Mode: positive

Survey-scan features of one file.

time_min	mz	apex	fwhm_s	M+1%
2.48	488.281	1.4e4	2	26
2.48	454.728	1.3e4	2	39
2.48	417.244	1.2e4	2	-
2.48	461.249	8.8e3	2	70
2.48	506.266	6.0e3	3	-
2.48	304.158	6.0e3	2	-
2.48	506.516	5.5e3	2	-
2.48	471.206	3.5e4	2	72
2.48	353.655	1.5e4	2	33
2.48	353.906	1.2e4	2	-
2.48	617.322	8.2e3	2	31
2.48	479.201	7.5e3	2	-
2.48	483.850	7.4e3	2	-
2.48	465.877	6.4e3	2	108
2.48	430.889	5.4e3	2	-
2.49	715.836	1.7e4	2	64
2.49	706.294	8.0e3	3	77
2.49	662.660	7.3e3	2	104
2.49	361.127	6.7e3	2	-
2.49	683.295	6.7e3	2	35
2.49	384.773	6.8e3	2	-
2.49	367.914	5.4e3	2	-
2.49	665.353	4.9e3	2	-
2.50	771.868	3.0e4	3	89
2.50	522.291	2.5e4	2	50
2.50	174.021	2.2e4	3	-
2.50	505.265	1.6e4	2	70
2.50	507.591	1.5e4	3	84
2.50	128.019	1.5e4	45	-
2.50	399.919	1.3e4	2	45
2.50	851.461	8.1e3	3	41
2.50	396.175	7.2e3	2	-
2.50	370.205	6.8e3	2	66
2.50	771.875	3.1e4	3	86
2.50	514.917	2.0e4	3	92
2.50	532.892	2.0e4	3	81
2.50	399.924	1.3e4	2	45
2.50	400.171	1.2e4	2	-
2.50	545.798	9.2e3	3	61
2.50	798.827	8.5e3	3	83
2.50	527.564	7.8e3	3	90
2.50	670.307	7.2e3	3	-
2.50	790.843	7.0e3	2	89
2.50	501.582	6.2e3	2	76
2.50	327.662	6.1e3	2	-
2.50	525.565	5.8e3	4	-
2.50	545.536	5.5e3	2	-
2.50	809.818	5.3e3	3	81
2.51	616.367	9.3e3	2	-
2.51	352.722	7.9e3	2	-
2.51	252.094	6.0e3	2	-
2.51	269.126	3.1e4	3	-
2.51	188.069	1.2e4	3	-
2.51	451.749	1.1e4	2	-
2.51	344.181	1.1e4	2	-
2.51	247.144	6.2e3	2	-
2.52	198.939	1.7e4	2	-
2.52	188.919	1.4e4	3	-
2.52	285.104	1.4e4	2	-
2.52	364.187	1.9e4	3	-
2.52	585.372	5.5e3	2	-
2.53	402.168	2.6e4	2	37
2.53	536.550	1.1e4	2	-
2.53	429.201	1.1e4	2	-
2.53	396.672	8.7e3	3	-
2.53	398.174	6.7e3	2	-
2.53	522.234	6.2e3	2	-
2.53	784.342	4.0e4	2	80
2.53	535.882	3.7e4	2	11
2.53	776.357	2.7e4	2	79
2.53	490.210	2.4e4	2	69
2.53	407.219	2.1e4	3	20
2.53	402.415	2.1e4	2	-
2.53	488.282	2.0e4	2	23
2.53	388.685	1.9e4	2	71
2.53	388.935	1.9e4	3	-
2.53	530.558	1.7e4	2	82
2.53	617.325	1.7e4	2	30
2.53	803.316	1.6e4	2	74
2.53	417.244	1.2e4	2	23
2.53	795.334	1.1e4	2	90
2.53	528.558	1.1e4	2	58
2.53	548.531	9.9e3	2	91
2.53	279.092	8.4e3	25	-
2.53	543.209	7.8e3	2	30
2.53	765.652	7.8e3	1	66
2.53	504.581	7.4e3	2	75
2.53	541.208	7.4e3	2	-
2.53	393.677	7.3e3	2	-
2.53	457.210	7.1e3	2	-
2.53	745.386	7.0e3	2	38
2.53	557.251	6.8e3	2	56
2.53	304.161	6.5e3	2	-
2.53	314.344	6.4e3	2	-
2.53	411.653	6.4e3	2	39
2.53	314.545	5.8e3	2	-
2.53	396.421	5.6e3	3	-
2.53	528.227	5.6e3	2	-
2.53	688.360	5.4e3	2	40
2.53	381.160	5.2e3	2	-
2.53	787.349	5.1e3	2	86
2.54	295.128	2.1e4	2	16
2.54	409.522	2.0e4	2	59
2.54	393.428	1.5e4	2	25
2.54	521.270	1.2e4	2	-
2.54	400.136	1.1e4	2	37
2.54	613.785	1.0e4	2	66
2.54	307.647	6.1e3	2	-
2.54	594.804	4.2e4	2	59
2.54	307.395	9.4e3	2	-
2.54	588.773	9.4e3	3	-
2.54	120.080	7.2e3	4	-
2.54	529.292	5.9e3	2	43
2.55	560.258	2.3e4	2	83
2.55	820.901	2.2e4	2	88
2.55	460.925	1.9e4	2	70
2.55	263.138	1.3e4	3	-
2.55	839.876	9.3e3	2	89
2.55	588.528	8.2e3	2	78
2.55	831.891	6.8e3	2	84
2.55	690.885	6.4e3	2	74
2.55	471.217	6.0e3	3	-
2.55	554.928	5.3e3	2	84
2.55	473.573	5.2e3	2	57
2.55	572.905	5.0e3	2	-
2.55	784.695	4.9e3	2	-
2.56	247.048	1.0e4	2	-
2.56	588.521	6.7e3	3	96
2.56	327.200	2.9e4	2	-
2.56	344.228	1.8e4	2	15
2.56	333.801	1.1e4	2	52
2.56	365.157	4.8e3	2	-
2.57	500.199	8.6e3	2	59
2.57	381.674	8.5e3	2	-
2.57	378.159	4.2e4	2	52
2.57	519.250	2.7e4	2	49
2.57	359.154	8.8e3	2	-
2.57	390.810	8.6e3	2	-
2.57	570.263	6.0e3	2	-
2.58	491.751	2.5e4	2	45
2.58	372.220	2.2e4	3	42
2.58	463.911	1.9e4	2	72
2.58	566.730	1.5e4	2	57
2.58	558.749	6.9e3	3	55
2.58	695.362	5.7e3	2	63
2.58	578.797	4.9e3	3	-
2.58	358.201	2.2e4	3	-
2.58	403.197	7.0e3	2	-
2.58	474.498	6.8e3	2	-
2.58	474.246	6.7e3	3	80
2.58	340.817	6.4e3	2	61
2.58	578.804	5.7e3	3	-
2.59	402.169	1.7e4	2	-
2.59	443.255	1.2e4	2	49
2.59	401.840	2.7e4	2	-
2.59	246.170	2.3e4	3	-
2.59	459.989	9.1e3	2	48
2.59	471.597	7.6e3	2	69
2.59	460.240	7.4e3	2	-
2.59	414.485	6.1e3	2	59
2.59	432.253	5.5e3	2	-
2.59	613.314	5.3e3	2	-
2.60	602.247	9.6e3	2	59
2.60	461.269	6.4e3	2	39
2.60	402.505	5.0e3	2	-
2.60	456.236	2.0e4	2	45
2.60	710.506	1.9e4	2	-
2.60	827.758	1.4e4	2	74
2.60	993.302	8.2e3	3	-
2.60	715.361	7.9e3	3	-
2.60	715.497	6.9e3	3	-
2.60	621.827	5.7e3	2	-
2.60	715.213	5.1e3	3	-
2.61	827.926	3.7e4	2	138
2.61	828.421	3.6e4	2	-
2.61	710.365	3.2e4	2	-
2.61	621.450	2.3e4	2	-
2.61	621.328	2.2e4	3	-
2.61	709.653	1.9e4	2	48
2.61	621.572	1.7e4	2	-
2.61	621.195	1.7e4	2	-
2.61	993.708	1.3e4	2	-
2.61	993.508	1.2e4	2	-
2.61	834.416	1.1e4	2	77
2.61	443.194	1.0e4	1	69
2.61	993.905	9.4e3	2	-
2.61	449.744	9.3e3	3	39
2.61	993.312	9.3e3	2	-
2.61	834.250	8.6e3	2	139
2.61	621.073	7.7e3	2	-
2.61	715.641	6.8e3	2	-
2.61	994.104	6.5e3	2	-
2.61	435.541	6.4e3	3	74
2.61	642.340	4.8e3	1	-
2.61	671.778	2.2e4	2	66
2.61	460.839	1.5e4	2	59
2.61	574.262	1.1e4	2	35
2.61	663.794	1.1e4	2	69
2.61	653.067	9.9e3	2	40
2.61	690.751	6.9e3	2	-
2.61	672.777	6.3e3	3	-
2.61	336.394	6.2e3	2	38
2.62	403.892	1.5e4	2	62
2.62	774.396	1.2e4	2	-
2.62	395.489	1.0e4	2	60
2.62	406.676	9.1e3	2	40
2.62	416.542	7.5e3	2	51
2.62	516.290	6.9e3	2	58
2.62	387.706	5.8e3	2	-
2.62	609.278	3.4e4	2	65
2.62	605.330	2.0e4	2	61
2.62	442.591	2.0e4	2	76
2.62	419.172	1.4e4	2	55
2.62	397.888	1.1e4	2	77
2.62	255.945	9.4e3	6	-
2.62	608.310	7.9e3	2	55
2.62	417.198	6.0e3	2	-
2.62	628.250	6.0e3	2	55
2.63	383.898	2.3e4	2	62
2.63	575.342	1.6e4	2	59
2.63	637.787	8.7e3	2	66
2.63	677.809	8.6e3	3	72
2.63	586.330	6.8e3	2	55
2.63	663.386	5.0e3	2	-
2.63	500.600	9.9e3	2	-
2.63	677.802	8.0e3	3	-
2.64	733.846	1.3e4	2	75
2.64	502.217	1.0e4	2	67
2.64	285.203	6.3e3	2	-
2.64	752.818	5.4e3	2	-
2.64	747.886	5.2e3	2	-
2.64	483.940	3.6e4	2	82
2.64	363.206	3.1e4	2	39
2.64	363.455	2.5e4	2	-
2.64	736.388	1.1e4	2	76
2.64	369.086	1.1e4	2	-
2.64	683.243	8.4e3	2	-
2.64	744.377	7.1e3	2	77
2.64	572.220	7.1e3	2	-
2.64	755.366	5.7e3	2	106
2.64	496.589	5.2e3	2	-
2.65	562.614	1.1e4	2	72
2.65	661.266	1.0e4	2	32
2.65	342.124	6.6e3	2	39
2.65	758.376	6.6e3	2	84
2.65	501.183	6.4e3	2	-
2.65	538.947	6.0e3	3	98
2.65	477.256	4.9e3	2	-
2.65	599.289	1.5e4	2	68
2.65	255.942	9.6e3	3	-
2.65	412.510	7.7e3	2	-
2.65	272.936	6.1e3	4	-
2.65	588.340	5.4e3	2	-
2.65	541.249	4.9e3	2	-
2.65	332.218	4.8e3	2	-
2.66	388.254	3.5e4	2	-
2.66	399.864	1.3e4	3	-
2.67	519.767	3.5e4	2	55
2.67	371.228	2.1e4	2	20
2.67	359.495	1.1e4	1	46
2.67	352.476	7.4e3	2	56
2.67	305.164	6.9e3	3	-
2.67	538.740	6.8e3	2	-
2.67	695.991	6.7e3	2	94
2.67	552.741	5.7e3	2	-
2.67	491.256	5.1e3	3	-
2.67	509.236	1.5e4	2	52
2.67	184.002	9.7e3	45	-
2.67	667.092	6.9e3	2	44
2.67	666.847	5.0e3	2	98
2.67	465.871	4.9e3	2	-
2.68	471.200	3.6e4	2	70
2.68	353.653	1.7e4	2	30
2.68	706.293	1.6e4	2	72
2.68	544.756	1.5e4	2	50
2.68	353.901	1.2e4	1	-
2.68	533.289	9.7e3	2	-
2.68	699.360	9.2e3	2	-
2.68	698.305	7.5e3	2	81
2.68	699.604	6.8e3	1	-
2.68	231.910	4.9e3	2	-
2.68	573.264	8.3e3	2	62
2.68	628.838	6.8e3	3	73
2.68	475.278	6.7e3	2	-
2.68	376.158	5.9e3	2	62
2.69	556.265	4.1e4	2	81
2.69	672.353	1.8e4	2	63
2.69	833.891	1.1e4	2	78
2.69	409.722	1.1e4	2	37
2.69	377.146	9.9e3	2	-
2.69	426.939	9.0e3	2	43
2.69	413.456	8.1e3	2	75
2.69	578.313	7.8e3	2	54
2.69	628.831	7.8e3	3	64
2.69	399.127	7.2e3	2	-
2.69	215.125	6.0e3	3	-
2.69	474.258	5.7e3	2	-
2.69	728.892	4.8e3	2	-
2.69	419.249	3.0e4	2	19
2.69	446.237	1.1e4	2	39
2.69	272.183	1.1e4	2	-
2.69	418.205	1.1e4	3	-
2.69	413.709	8.9e3	1	-
2.69	568.912	8.8e3	2	82
2.69	550.943	8.6e3	2	94
2.69	427.188	8.2e3	2	-
2.69	825.901	5.1e3	2	89
2.70	537.617	2.1e4	2	99
2.70	335.615	1.8e4	2	-
2.70	575.303	7.4e3	2	61
2.70	512.608	6.6e3	2	71
2.70	632.280	5.8e3	2	-
2.70	373.843	2.3e4	2	51
2.70	777.885	2.3e4	2	50
2.70	759.170	1.9e4	3	-
2.70	560.261	1.4e4	2	51
2.70	777.633	1.4e4	2	135
2.70	147.091	1.1e4	3	-
2.70	552.274	1.1e4	2	-
2.70	437.868	9.2e3	2	-
2.70	758.573	8.7e3	2	73
2.70	766.561	5.7e3	3	-
2.70	504.584	5.3e3	2	70
2.70	374.507	5.0e3	2	-
2.71	758.979	2.6e4	2	-
2.71	758.775	2.1e4	2	16
2.71	759.181	2.0e4	2	-
2.71	948.463	1.2e4	3	-
2.71	759.372	1.2e4	2	-
2.71	948.213	9.1e3	2	102
2.71	948.966	6.3e3	3	-
2.71	408.763	6.1e3	1	-
2.71	549.750	8.0e3	2	55
2.71	141.000	7.0e3	27	-
2.72	379.485	5.0e3	2	64
2.72	573.305	1.3e4	2	54
2.72	465.923	7.8e3	2	92
2.72	698.378	6.9e3	2	78
2.72	583.699	6.4e3	2	-
2.72	511.509	5.5e3	2	89
2.73	578.803	6.1e3	2	62
2.73	511.756	5.8e3	2	39
2.73	323.102	5.8e3	3	-
2.73	386.169	5.5e3	2	-
2.73	320.728	5.4e3	1	-
2.73	516.807	5.0e3	3	-
2.73	428.187	1.9e4	2	68
2.73	641.773	1.0e4	2	65
2.73	321.393	8.2e3	2	-
2.73	403.163	6.4e3	2	-
2.73	633.791	5.2e3	2	-
2.74	394.874	3.4e4	2	58
2.74	585.268	1.7e4	2	57
2.74	591.812	1.4e4	2	70
2.74	332.216	8.2e3	2	-
2.74	407.521	6.6e3	1	-
2.74	426.532	5.0e3	2	-
2.74	447.565	3.9e4	2	69
2.74	237.087	3.7e4	3	13
2.74	413.882	2.2e4	2	64
2.74	276.096	2.1e4	3	17
2.74	569.142	1.7e4	1	-
2.74	670.843	1.3e4	2	69
2.74	456.690	1.2e4	3	-
2.74	571.139	8.3e3	1	-
2.74	620.319	7.5e3	2	76
2.74	488.683	6.9e3	2	56
2.74	529.204	5.1e3	2	-
2.74	948.955	4.8e3	3	-
2.75	371.134	1.5e4	2	35
2.75	456.684	1.2e4	2	44
2.75	874.415	9.5e3	2	-
2.75	460.213	7.9e3	2	80
2.75	263.138	3.1e4	2	17
2.75	415.253	1.6e4	2	-
2.75	365.867	1.4e4	2	55
2.75	548.293	1.1e4	2	55
2.75	524.199	7.9e3	2	-
2.75	672.344	7.1e3	2	63
2.75	538.531	7.0e3	2	58
2.75	349.802	5.9e3	2	-
2.75	365.189	5.5e3	4	-
2.75	364.985	5.5e3	2	-
2.75	405.170	5.1e3	3	-
2.76	441.181	3.2e4	2	-
2.76	599.388	2.9e4	2	31
2.76	343.540	2.3e4	2	59
2.76	300.198	1.1e4	2	36
2.76	443.180	1.1e4	1	26
2.76	418.559	7.9e3	2	67
2.76	538.784	7.2e3	3	-
2.76	456.235	6.7e3	3	-
2.76	672.350	6.6e3	2	68
2.76	384.873	6.4e3	2	-
2.76	566.834	5.1e3	3	-
2.76	525.868	1.8e4	2	-
2.76	526.066	1.5e4	2	-
2.76	525.667	1.3e4	2	-
2.76	463.162	1.2e4	2	20
2.76	657.079	1.2e4	2	51
